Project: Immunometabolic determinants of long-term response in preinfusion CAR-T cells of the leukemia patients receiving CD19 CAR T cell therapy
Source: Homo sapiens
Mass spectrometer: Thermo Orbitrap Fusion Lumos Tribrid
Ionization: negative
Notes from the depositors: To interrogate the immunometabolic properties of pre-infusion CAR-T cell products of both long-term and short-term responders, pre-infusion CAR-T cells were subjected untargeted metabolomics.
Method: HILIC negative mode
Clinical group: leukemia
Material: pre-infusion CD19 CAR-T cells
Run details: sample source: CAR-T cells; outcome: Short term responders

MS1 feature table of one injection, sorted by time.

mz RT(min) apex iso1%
202.0495 2.27 7.7e4 -
201.3522 2.27 6.9e4 -
202.8093 2.27 6.3e4 -
114.9898 2.27 4.4e4 -
179.0542 2.27 4.3e4 -
182.0092 2.27 3.4e4 -
111.0312 2.28 3.0e4 -
287.9791 2.29 9.2e4 -
89.8135 2.29 3.5e4 -
129.0194 2.29 3.1e5 -
202.4729 2.29 1.1e5 -
202.0440 2.29 9.8e4 -
112.9890 2.32 1.6e5 -
113.9942 2.32 8.0e4 -
158.9452 2.32 5.4e4 -
123.9020 2.33 2.3e5 -
135.9501 2.33 6.5e4 -
178.2914 2.33 5.0e4 -
202.1118 2.33 4.4e4 -
115.0400 2.34 3.1e5 -
116.9342 2.35 2.7e5 -
80.9168 2.35 2.1e5 -
227.9730 2.35 1.3e5 -
202.1025 2.35 8.6e4 -
116.0098 2.35 5.1e4 -
135.9480 2.36 5.0e4 -
112.9991 2.37 2.9e5 -
179.0381 2.37 2.3e5 -
202.0175 2.37 4.1e4 -
158.9463 2.37 4.8e4 -
112.9899 2.38 1.4e5 -
202.0995 2.39 1.4e5 -
202.0368 2.39 6.2e4 -
89.8136 2.39 3.9e4 -
93.0094 2.40 3.1e5 -
202.4760 2.40 7.9e4 -
202.1089 2.40 6.7e4 -
116.0097 2.40 4.7e4 -
135.9510 2.40 4.2e4 -
129.9895 2.40 3.2e4 -
129.0193 2.41 3.0e5 -
109.9420 2.41 2.3e5 -
123.9021 2.42 2.1e5 -
139.9381 2.43 2.1e5 -
113.9942 2.45 8.1e4 -
131.0349 2.46 6.4e4 -
168.0666 2.47 4.3e4 -
201.6859 2.48 9.7e4 -
116.9342 2.49 2.3e5 -
112.9991 2.50 3.0e5 -
116.0098 2.50 5.2e4 -
179.0381 2.52 2.4e5 -
85.0065 2.52 4.4e4 -
202.1119 2.52 3.8e4 -
202.0482 2.52 7.9e4 -
129.0193 2.53 2.8e5 -
112.9893 2.54 1.5e5 -
116.9342 2.56 2.6e5 -
158.9452 2.56 5.6e4 -
202.0612 2.57 2.1e5 -
202.4733 2.57 9.1e4 -
149.9447 2.58 5.0e4 -
287.9791 2.60 9.5e4 -
264.9400 2.60 5.6e4 -
113.9943 2.61 7.9e4 -
236.9531 2.62 3.0e4 -
140.9862 2.64 3.2e4 -
202.1275 2.64 2.9e4 -
167.8515 2.65 7.3e4 -
202.4753 2.68 7.7e4 -
202.0541 2.69 9.9e4 -
202.0456 2.69 8.7e4 -
287.9755 2.69 7.7e4 -
116.0098 2.69 4.3e4 -
180.8420 2.69 3.9e4 -
178.8443 2.70 3.4e4 -
78.9206 2.70 3.2e4 -
259.1186 2.70 2.8e4 -
80.9189 2.71 3.7e4 -
119.9761 2.72 4.9e4 -
353.0489 2.72 4.4e4 -
199.0216 2.72 2.8e4 -
169.8496 2.73 8.9e4 -
125.9000 2.73 8.5e4 -
288.9760 2.73 3.2e4 -
93.0094 2.74 3.1e5 -
202.4729 2.74 6.0e4 -
202.0363 2.74 3.4e4 -
112.9824 2.76 5.3e4 -
116.0098 2.76 3.9e4 -
178.8150 2.77 2.9e4 -
165.0556 2.79 3.1e4 -
215.0512 2.80 4.9e4 -
112.9907 2.81 6.9e4 -
201.6831 2.83 1.0e5 -
171.8475 2.84 2.8e4 -
93.0094 2.85 2.8e5 -
112.9991 2.85 2.8e5 -
116.0097 2.85 4.4e4 -
135.9504 2.86 4.7e4 -
236.9531 2.86 2.8e4 -
201.6853 2.87 9.4e4 -
398.1236 2.87 3.0e4 -
112.9891 2.89 1.1e5 -
116.0097 2.89 3.7e4 -
202.1157 2.90 4.1e4 -
202.0576 2.91 1.9e5 -
112.9895 2.92 1.6e5 -
288.0090 2.92 9.9e4 -
135.9502 2.92 5.4e4 -
213.1133 2.92 3.0e4 -
158.9458 2.93 5.2e4 -
85.9996 2.93 4.9e4 -
116.0099 2.93 4.1e4 -
201.6870 2.97 7.2e4 -
116.9343 3.00 2.7e5 -
202.0612 3.01 2.1e5 -
201.6815 3.04 5.8e4 -
202.0962 3.05 1.6e5 -
135.9507 3.05 4.4e4 -
116.9343 3.06 2.7e5 -
341.9660 3.06 1.1e5 18
102.0098 3.06 9.0e4 -
202.0451 3.06 6.1e4 -
202.1154 3.06 4.9e4 -
235.9536 3.06 4.8e4 -
200.0031 3.06 4.4e4 -
112.9991 3.07 2.8e5 -
208.9344 3.07 5.0e4 -
158.9463 3.07 3.9e4 -
202.0578 3.08 1.5e5 -
113.9943 3.08 7.3e4 -
202.0191 3.08 2.9e4 -
186.1135 3.08 5.5e4 -
122.9758 3.09 2.4e5 -
202.4744 3.12 7.7e4 -
166.0226 3.12 3.5e4 -
135.9480 3.12 3.2e4 -
93.0094 3.13 2.8e5 -
112.9901 3.14 1.4e5 -
85.0066 3.14 4.2e4 -
135.9504 3.15 4.4e4 -
202.0607 3.16 2.0e5 -
112.9898 3.16 1.2e5 -
288.0183 3.16 5.1e4 -
116.9342 3.16 2.5e5 -
229.1442 3.16 4.0e4 -
89.8135 3.16 3.1e4 -
137.0356 3.17 9.9e4 -
201.6856 3.17 8.2e4 -
113.9941 3.19 5.9e4 -
202.0459 3.20 7.7e4 -
287.9790 3.21 1.0e5 -
139.0640 3.21 3.4e4 -
112.9991 3.22 2.7e5 -
202.0377 3.22 5.5e4 -
116.9343 3.24 2.4e5 -
138.9408 3.24 4.8e4 -
291.1997 3.25 3.2e4 -
278.9871 3.26 3.5e4 -
85.0066 3.27 4.1e4 -
202.0179 3.27 3.2e4 -
202.1288 3.27 2.9e4 -
112.9991 3.31 2.7e5 -
89.8136 3.31 3.4e4 -
202.0379 3.32 4.2e4 -
115.0400 3.34 3.1e5 -
186.0774 3.34 3.6e4 -
202.0538 3.35 6.0e4 -
201.3518 3.35 5.5e4 -
202.8095 3.35 4.9e4 -
202.1150 3.35 4.0e4 -
215.0145 3.36 1.3e5 -
113.9941 3.37 5.3e4 -
202.0319 3.38 3.0e4 -
135.9506 3.38 2.9e4 -
287.9755 3.41 7.0e4 -
122.9757 3.41 2.7e5 -
89.8136 3.41 3.5e4 -
85.0066 3.41 3.4e4 -
201.6859 3.42 8.5e4 -
202.4760 3.42 6.0e4 -
208.9838 3.42 3.7e4 -
241.9960 3.42 3.0e4 -
143.0713 3.45 1.8e5 -
223.0277 3.45 3.0e4 -
202.0444 3.46 8.5e4 -
201.6827 3.46 7.6e4 -
202.1088 3.46 6.1e4 -
217.0117 3.46 5.4e4 -
187.0611 3.47 4.0e4 -
238.9125 3.47 3.2e4 -
202.1119 3.48 3.5e4 -
93.0094 3.49 2.6e5 -
202.0581 3.49 1.2e5 -
163.0401 3.49 3.0e4 -
336.8986 3.49 6.3e4 -
116.9343 3.50 2.3e5 -
474.9643 3.52 7.0e4 -
202.0449 3.52 4.7e4 -
228.1603 3.53 1.6e5 -
113.9942 3.53 4.6e4 -
220.1468 3.53 4.6e4 -
85.0064 3.53 4.1e4 -
273.1343 3.53 3.9e4 -
333.0027 3.53 3.4e4 -
125.8999 3.54 4.9e4 -
138.9875 3.56 1.4e5 -
92.0586 3.56 1.3e5 -
201.6847 3.56 9.6e4 -
276.9315 3.56 6.5e4 -
300.9680 3.56 6.0e4 -
198.9548 3.57 1.3e5 -
135.9502 3.57 3.6e4 -
351.1115 3.57 3.2e4 -
265.0747 3.58 1.6e5 12
202.1024 3.58 9.3e4 -
257.9388 3.58 5.9e4 -
258.9208 3.58 5.6e4 -
112.9991 3.59 2.8e5 -
277.1840 3.61 3.9e4 -
202.0605 3.62 1.6e5 -
202.0454 3.62 6.3e4 -
243.1793 3.62 4.5e4 -
267.0904 3.63 1.3e5 -
288.0014 3.63 7.9e4 -
202.4718 3.63 7.4e4 -
105.0172 3.63 4.3e4 -
237.1088 3.63 3.0e4 -
112.9893 3.64 1.0e5 -
138.9406 3.64 4.3e4 -
268.1302 3.64 3.9e4 -
251.1482 3.64 3.6e4 -
295.0851 3.64 3.2e4 -
317.1605 3.64 3.0e4 -
357.9380 3.64 2.9e4 -
246.0462 3.65 3.3e4 -
202.1274 3.66 2.9e4 -
339.9273 3.67 5.3e4 -
113.9941 3.67 4.1e4 -
93.0345 3.67 3.1e4 -
180.0299 3.67 3.0e4 -
171.0775 3.69 5.1e4 -
281.9834 3.69 3.9e4 -
242.1761 3.70 3.0e5 -
202.0482 3.70 5.8e4 -
113.9941 3.71 3.9e4 -
138.9408 3.71 3.3e4 -
222.9909 3.71 3.3e4 -
94.9806 3.72 3.0e5 -
202.0611 3.73 2.2e5 -
197.9581 3.73 3.1e4 -
299.2590 3.73 3.3e4 -
201.6864 3.74 9.8e4 -
85.0066 3.74 3.8e4 -
312.1720 3.74 2.8e4 -
112.9991 3.75 2.8e5 -
352.2130 3.75 3.1e4 -
299.1498 3.75 3.0e4 -
242.1033 3.76 6.5e4 -
307.9468 3.76 3.3e4 -
309.1708 3.77 4.6e4 -
310.1408 3.77 3.8e4 -
292.9917 3.77 3.1e4 -
213.1131 3.78 3.6e4 -
97.0658 3.80 6.0e4 -
137.9911 3.80 4.0e4 -
222.0766 3.82 2.8e4 -
235.1211 3.84 4.6e4 -
125.9000 3.84 2.9e4 -
79.9573 3.84 2.9e4 -
133.0506 3.85 6.3e4 -
202.1055 3.85 5.7e4 -
202.0931 3.86 3.0e5 -
224.0929 3.86 3.8e4 -
113.9942 3.87 3.7e4 -
241.1806 3.87 2.9e4 -
178.2921 3.89 4.1e4 -
232.9752 3.90 9.3e4 -
93.0094 3.91 2.3e5 -
202.0520 3.91 7.3e4 -
115.0400 3.92 3.1e5 -
202.1121 3.92 3.7e4 -
228.9729 3.92 2.8e4 -
112.9991 3.93 3.0e5 -
88.0147 3.94 2.9e4 -
202.0440 3.95 8.2e4 -
202.1155 3.95 3.6e4 -
227.0923 3.97 3.6e4 -
202.0578 3.99 1.4e5 -
202.4750 3.99 8.4e4 -
244.9651 4.01 9.7e4 -
172.9914 4.02 3.1e4 -
121.0299 4.03 2.9e5 -
201.3521 4.03 4.8e4 -
267.9341 4.04 4.9e4 -
202.0452 4.06 6.9e4 -
202.4721 4.07 5.9e4 -
405.8921 4.08 3.1e4 -
115.0400 4.09 3.1e5 -
202.0612 4.09 2.3e5 -
201.6869 4.09 6.9e4 -
229.9693 4.09 4.0e4 -
288.0183 4.09 3.2e4 -
223.9539 4.09 4.5e4 -
244.0653 4.09 4.1e4 -
403.8952 4.09 3.4e4 -
113.9942 4.10 3.3e4 -
178.2917 4.11 4.2e4 -
242.9664 4.12 1.4e5 -
268.9631 4.14 2.8e4 -
240.9695 4.17 2.4e5 -
118.9182 4.17 1.2e5 -
432.9536 4.17 7.7e4 33
342.9676 4.17 2.9e4 -
202.1025 4.19 8.0e4 -
202.0454 4.19 4.3e4 -
89.8136 4.19 3.5e4 -
202.1193 4.19 3.4e4 -
113.9940 4.19 3.0e4 -
243.9677 4.20 3.2e4 -
112.9903 4.22 4.4e4 -
112.9877 4.23 1.3e5 -
201.6866 4.23 8.7e4 -
112.9893 4.23 7.5e4 -
206.1548 4.23 2.9e4 -
116.9343 4.24 5.8e4 -
259.1186 4.24 3.4e4 -
202.0578 4.25 1.9e5 -
144.0454 4.25 5.9e4 -
235.9735 4.25 3.6e4 -
291.9695 4.26 3.1e4 -
341.9659 4.27 1.2e5 -
748.5296 4.32 6.9e4 44
202.0422 4.32 4.3e4 -
746.5139 4.33 4.6e4 45
722.5141 4.34 1.1e5 47
201.6870 4.34 7.3e4 -
113.9943 4.34 3.3e4 -
750.5432 4.34 3.2e4 -
166.0145 4.35 1.1e5 -
97.0407 4.35 4.9e4 -
790.5610 4.35 4.6e4 48
202.0439 4.35 4.4e4 -
202.0931 4.36 3.1e5 -
115.0400 4.36 2.8e5 -
156.9908 4.36 6.2e4 -
202.4731 4.39 8.9e4 -
231.9782 4.39 5.1e4 -
85.0066 4.39 3.3e4 -
179.0381 4.40 2.8e5 -
236.9711 4.40 1.4e5 -
178.0510 4.40 6.9e4 -
202.0446 4.42 7.2e4 -
766.5400 4.42 6.3e4 48
202.0566 4.43 1.2e5 -
260.9967 4.43 3.8e4 -
115.0400 4.44 3.0e5 -
178.2934 4.44 3.9e4 -
175.9810 4.44 2.8e4 -
245.8947 4.46 4.3e4 -
201.6835 4.47 8.8e4 -
219.9772 4.47 5.4e4 -
202.1136 4.47 3.7e4 -
237.9504 4.47 3.3e4 -
243.8992 4.48 1.2e5 -
82.0298 4.48 6.1e4 -
197.0431 4.48 3.6e4 -
154.0986 4.49 6.8e4 -
740.5239 4.49 2.9e4 -
742.5404 4.50 5.6e4 35
218.0064 4.50 3.3e4 -
142.0202 4.50 3.1e4 -
326.1106 4.50 4.3e4 -
85.0064 4.51 3.6e4 -
202.0179 4.53 3.0e4 -
115.0400 4.55 2.6e5 -
202.1153 4.56 2.8e4 -
202.0575 4.57 1.0e5 -
339.9272 4.59 4.1e4 -
303.0833 4.60 3.0e4 -
225.9265 4.63 3.6e4 -
248.0398 4.64 3.2e4 -
357.0551 4.65 8.9e4 -
279.0388 4.66 1.0e5 -
136.0345 4.66 8.9e4 -
92.0254 4.67 1.2e5 -
281.0358 4.68 3.5e4 -
112.9992 4.68 2.7e5 -
202.0572 4.68 1.3e5 -
106.0411 4.70 3.2e4 -
248.0799 4.71 6.3e4 32
202.0899 4.72 2.0e5 -
497.1674 4.72 5.5e4 27
761.5827 4.73 1.8e5 50
425.1236 4.73 7.0e4 -
201.6842 4.73 5.0e4 -
764.5570 4.73 3.5e4 51
202.0484 4.74 4.3e4 -
687.5453 4.74 3.5e4 -
